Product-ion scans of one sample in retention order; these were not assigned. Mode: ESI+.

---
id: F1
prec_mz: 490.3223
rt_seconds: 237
mz: [89.0603,103.0758,59.0500,133.0861,87.0447,147.1018,104.0790,90.0635,73.0291,60.0534,113.0600,73.0655,103.0395,177.1122]
i: [100,77,77,37,12,11,5,4,3,3,3,3,2,2]

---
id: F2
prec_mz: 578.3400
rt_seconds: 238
mz: [133.0860,177.1122,147.1015,147.0652,131.0705,134.0895,129.0548,145.0861,175.0966,167.0554,299.0615,418.9956,221.1382,178.1165,141.0546]
i: [100,22,22,11,9,8,6,6,6,5,4,3,3,3,2]

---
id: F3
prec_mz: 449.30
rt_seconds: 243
mz: [103.0758,133.0860,104.0792,134.0894,147.1016,148.1050,177.1120,178.1158,98.9847,113.0598,117.0915,105.0806,361.0277]
i: [100,60,33,25,23,17,9,6,5,4,4,3,2]

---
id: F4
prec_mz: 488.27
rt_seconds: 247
mz: [103.0758,133.0860,147.1015,177.1123,131.0703,117.0915,103.0395,175.0965,113.0600,115.0394,195.1230]
i: [100,81,32,15,4,3,3,2,2,2,2]

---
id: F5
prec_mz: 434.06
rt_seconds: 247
mz: [133.0860,98.9847,177.1121,187.0528,119.0859,205.0399,302.0923,206.0473,134.0893,249.0289,248.0811,230.0709,287.0678,135.0807,258.1028,197.1169,207.0186,113.0601,131.0705,158.9977,225.1129,214.0401,215.0608,103.0759,241.1437,210.9506,205.0624,193.0398,175.0970,149.0238,231.0190,239.1284,247.0512]
i: [100,44,17,14,14,11,10,9,9,9,7,5,5,5,5,5,5,4,4,4,4,4,4,3,3,3,3,3,2,2,2,2,2]

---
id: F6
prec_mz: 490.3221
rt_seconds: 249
mz: [89.0603,103.0759,59.0500,133.0861,87.0447,147.1018,90.0637,104.0790,177.1116,73.0654,60.0534,134.0892,73.0290,113.0601]
i: [100,79,79,33,10,10,5,5,4,4,4,3,2,2]

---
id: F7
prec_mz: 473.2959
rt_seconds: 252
mz: [89.0603,59.0500,103.0758,87.0446,133.0861,113.0601,129.0549,73.0292,131.0704,90.0636,175.0752,173.0594,147.1020,73.0656,177.1124,104.0793,83.0498,134.0894,105.0340,101.0601]
i: [100,64,53,36,31,8,7,6,6,5,5,4,3,3,3,3,3,2,2,2]

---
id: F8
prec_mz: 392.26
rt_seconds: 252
mz: [149.0234,89.0603,150.0267,167.0340,133.0861,113.0600,192.1231,357.0680,176.1282,355.0700,287.0073,220.1544,132.1021,91.0581,199.0965]
i: [100,10,10,8,4,4,4,3,3,3,3,3,2,2,2]

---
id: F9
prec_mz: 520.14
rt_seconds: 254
mz: [133.0861,177.1122,299.0616,134.0895,131.0705,167.0554,300.0622,344.9751,149.0448,175.0966,301.0589,176.0551,221.1380,178.1155,281.0507,359.0261]
i: [100,21,20,7,6,5,5,5,5,3,3,3,2,2,2,2]

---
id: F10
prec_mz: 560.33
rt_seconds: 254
mz: [133.0860,129.0548,177.1121,175.0756,173.0598,157.0496,195.1227,245.1016,175.0602,153.0910,415.2534,201.0756,131.0704,173.0811,217.1069,151.0966,147.0651,155.0703,261.1326,145.0861,219.1028,283.1757,239.1488,134.0897,175.0965,217.0853,191.0911,289.1269,147.1015,327.2010,367.2110,371.2303]
i: [100,37,26,16,14,12,12,11,10,10,10,9,8,7,7,7,7,7,6,5,5,5,4,4,4,4,4,3,3,3,2,2]

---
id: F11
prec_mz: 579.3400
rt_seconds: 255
mz: [133.0860,147.0652,177.1120,147.1015,131.0702,134.0894,173.0808,129.0549,175.0960,191.0909,167.0557,141.0547]
i: [100,24,23,17,10,9,6,6,6,5,4,3]

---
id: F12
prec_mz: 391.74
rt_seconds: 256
mz: [149.0234,89.0603,150.0267,192.1230,167.0339,133.0860,113.0601,357.0672,355.0693,285.0089,356.0715,287.0072,286.0092,91.0581,199.0968,148.0967,197.1169]
i: [100,16,10,10,8,6,4,3,3,3,3,3,2,2,2,2,2]

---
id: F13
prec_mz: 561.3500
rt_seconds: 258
mz: [133.0860,129.0548,177.1121,157.0494,175.0753,175.0598,201.0756,173.0596,245.1017,415.2542,195.1226,147.0651,131.0704,173.0811,134.0893,155.0704,239.1485,151.0963,217.1065,191.0913,283.1741,219.1036,261.1335,175.0961,221.1379,176.0552,147.1016,145.0860,289.1266,327.2004,371.2253,247.1170,130.0583,117.0914,217.0855,141.0547]
i: [100,43,25,15,14,10,10,9,9,9,9,9,8,7,7,6,6,6,6,5,5,5,4,4,3,3,3,3,3,3,3,3,3,3,2,2]

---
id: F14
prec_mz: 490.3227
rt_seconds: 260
mz: [89.0603,59.0500,103.0758,133.0861,147.1016,87.0447,90.0635,104.0791,177.1126,73.0654,60.0533,117.0910]
i: [100,87,84,34,11,8,4,4,4,3,3,3]

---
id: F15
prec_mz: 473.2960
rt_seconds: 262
mz: [89.0603,59.0500,103.0758,87.0447,133.0861,90.0637,113.0602,129.0548,147.1018,131.0702,60.0533,73.0655,175.0758,73.0291,177.1131,104.0791,134.0895]
i: [100,88,65,28,26,5,4,4,4,4,4,4,4,3,3,2,2]

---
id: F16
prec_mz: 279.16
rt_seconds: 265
mz: [113.0601,149.0234,179.0001,160.9895,114.0633,150.0267,277.1410,118.9428,136.9533]
i: [100,46,19,9,6,5,4,3,2]

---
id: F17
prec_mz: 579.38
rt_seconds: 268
mz: [133.0860,177.1121,147.1015,147.0652,131.0706,134.0894,175.0964,207.1230,178.1151,163.0962,121.0864]
i: [100,23,18,14,13,6,6,3,2,2,2]

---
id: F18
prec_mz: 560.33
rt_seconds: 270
mz: [133.0861,129.0548,177.1121,157.0496,415.2538,175.0601,245.1017,201.0756,195.1227,261.1337,217.1066,151.0965,173.0810,175.0755,239.1492,371.2272,289.1280,191.0914,283.1744,327.2002,247.1175,173.0599,221.1382,175.0965,131.0705,155.0704,333.1545]
i: [100,65,29,24,22,20,19,16,15,9,9,8,7,7,7,6,6,6,6,5,5,5,5,5,4,4,2]

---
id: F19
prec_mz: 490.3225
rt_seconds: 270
mz: [89.0603,59.0500,103.0759,133.0861,147.1018,87.0447,90.0637,104.0787,73.0656,177.1123,134.0896,60.0534,117.0916]
i: [100,84,81,34,12,8,5,4,4,3,3,3,2]

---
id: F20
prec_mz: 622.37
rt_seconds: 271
mz: [133.0860,177.1120,147.1015,147.0651,129.0547,131.0706,239.0949,141.0546,134.0892,367.2102,175.0963,145.0860,173.0807,225.0426,283.1750,299.0606,369.1906,239.1477,195.1223,191.0908,167.0553]
i: [100,22,16,13,10,9,8,8,7,7,5,5,5,4,4,4,4,3,2,2,2]

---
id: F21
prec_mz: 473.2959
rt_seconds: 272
mz: [89.0603,59.0500,103.0758,87.0447,133.0862,147.1017,90.0636,104.0792,131.0705,73.0656,60.0533,113.0603,177.1128]
i: [100,89,70,27,26,5,4,4,4,4,3,3,2]

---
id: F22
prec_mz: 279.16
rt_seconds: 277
mz: [113.0601,149.0234,179.0001,114.0633,160.9895,150.0267,277.1407,118.9428]
i: [100,35,13,6,5,3,3,2]

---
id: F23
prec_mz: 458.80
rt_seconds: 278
mz: [113.0601,133.0860,114.0634,176.1281,220.1544,264.1804,114.0916,132.1019,440.2860,177.1122,334.2222,290.1951,131.0705,202.1440,378.2485,205.0712]
i: [100,20,13,6,5,5,3,3,3,3,3,3,2,2,2,2]

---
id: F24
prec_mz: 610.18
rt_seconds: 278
mz: [133.0860,177.1122,285.0094,134.0893,355.0696,131.0706,239.0946,175.0963,299.0603]
i: [100,19,10,9,8,6,6,4,4]

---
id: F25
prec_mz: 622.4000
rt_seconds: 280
mz: [133.0860,147.0651,177.1122,173.0808,129.0548,131.0705,147.1015,171.0649,134.0896,175.0963,191.0912,178.1152,233.1382,367.2123]
i: [100,28,24,16,13,9,9,7,6,4,4,2,2,2]

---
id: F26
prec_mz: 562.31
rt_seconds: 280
mz: [133.0860,177.1122,176.0552,129.0549,175.0758,131.0704,155.0704,173.0600,175.0964,175.0611]
i: [100,23,17,7,7,7,5,5,4,3]

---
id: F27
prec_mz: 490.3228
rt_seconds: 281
mz: [89.0603,59.0500,103.0758,133.0860,147.1016,87.0447,104.0793,60.0533,117.0911]
i: [100,85,73,36,10,7,4,3,3]

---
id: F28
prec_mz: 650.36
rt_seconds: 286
mz: [177.1121,175.0965,157.0498,245.1022,175.0756,201.0752,219.0852,195.1230,221.1373,219.1036,173.0594,141.0547,239.1480,350.2185,175.0615,261.1342,151.0964,219.1211,394.2409,327.1994,533.1476,241.1431,455.0489,442.2183,197.1174,316.3110,201.0917,155.0703,147.0646]
i: [100,27,23,23,20,19,13,7,6,6,6,5,5,5,4,4,4,4,3,3,3,3,3,3,3,3,3,3,2]

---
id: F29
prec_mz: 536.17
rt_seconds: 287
mz: [133.0861,147.1016,299.0618,177.1118,134.0898,149.0446,167.0559,300.0615,131.0705,344.9758,117.0916,415.0353,359.0289,239.1265,239.0938,345.9780,148.1046,175.0978]
i: [100,51,28,20,8,4,4,4,4,4,3,3,3,2,2,2,2,2]

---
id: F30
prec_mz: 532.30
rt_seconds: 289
mz: [133.0861,147.1016,177.1121,117.0915,131.0707,175.0969]
i: [100,44,22,6,5,4]

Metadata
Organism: Theonella swinhoei
Mass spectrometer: Q Exactive
Preparation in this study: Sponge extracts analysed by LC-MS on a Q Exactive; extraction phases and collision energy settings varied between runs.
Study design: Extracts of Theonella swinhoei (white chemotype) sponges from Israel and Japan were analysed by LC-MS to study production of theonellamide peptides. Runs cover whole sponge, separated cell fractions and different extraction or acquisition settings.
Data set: Theonella swinhoei (white chemotype)
Accession: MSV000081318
